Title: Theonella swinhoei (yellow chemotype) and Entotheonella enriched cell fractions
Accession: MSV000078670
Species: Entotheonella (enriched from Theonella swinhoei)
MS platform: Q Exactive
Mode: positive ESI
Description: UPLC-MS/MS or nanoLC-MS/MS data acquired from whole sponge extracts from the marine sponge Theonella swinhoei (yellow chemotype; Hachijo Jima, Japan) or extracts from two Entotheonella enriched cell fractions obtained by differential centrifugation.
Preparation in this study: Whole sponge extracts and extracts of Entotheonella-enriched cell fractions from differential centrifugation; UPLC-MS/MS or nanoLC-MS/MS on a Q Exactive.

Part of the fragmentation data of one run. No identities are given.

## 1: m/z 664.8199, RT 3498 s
strong (>30%): 177.1638 259.2419 361.2734 363.2888
medium (5-30%): 149.1324 189.1637 260.2451 362.2764 495.2656 647.5031

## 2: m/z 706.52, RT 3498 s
strong (>30%): 157.1224 175.1329 184.0734 233.1742 458.3838
medium (5-30%): 149.0234 177.1637 227.2004 297.2589 357.2636

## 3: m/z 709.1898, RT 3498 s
strong (>30%): 460.3996 472.3994
medium (5-30%): 157.1223 175.1329 233.1744 458.3831 461.4029 473.4028 691.3050 692.3107

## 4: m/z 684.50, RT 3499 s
strong (>30%): 177.1638 189.1638 259.2419 361.2736 363.2888
medium (5-30%): 178.1671 260.2454 261.2575 362.2771 364.2927

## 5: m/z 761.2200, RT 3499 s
strong (>30%): 184.0733 299.0614 300.0619 359.0281
medium (5-30%): 167.0554 225.0428 239.0948 301.0589 360.0284 361.0261

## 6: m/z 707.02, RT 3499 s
strong (>30%): 157.1223 175.1330 184.0734 233.1745 691.3092
medium (5-30%): 149.0234 177.1635 297.2572 311.2937 458.3841

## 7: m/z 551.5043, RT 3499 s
strong (>30%): 57.0708 59.0500 81.0705 95.0861
medium (5-30%): 69.0706 71.0863 83.0861 87.0447 97.1018 109.1016

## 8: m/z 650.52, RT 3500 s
strong (>30%): 135.1170 175.1331 177.1638 259.2420 260.2454 363.2886 391.2833 453.2184 648.5049 650.5213

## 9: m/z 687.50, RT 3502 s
strong (>30%): 687.4958
medium (5-30%): 149.0234 175.1329 177.1639 259.2421 260.2454 261.2572 361.2731 363.2886 364.2924

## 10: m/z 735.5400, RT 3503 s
strong (>30%): 175.1331 184.0734
medium (5-30%): 157.1224 174.9923 176.1364 185.0769 233.1746
weak (<5%): 278.2831 621.4220 679.4565

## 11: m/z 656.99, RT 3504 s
strong (>30%): 157.1223 175.1330 227.2005 233.1745
medium (5-30%): 159.1383 176.1360 339.2901 341.3051 505.3352 621.4190

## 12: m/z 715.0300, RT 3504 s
strong (>30%): 474.4150 475.4182 712.6440
medium (5-30%): 476.4212
weak (<5%): 149.0232 175.1329
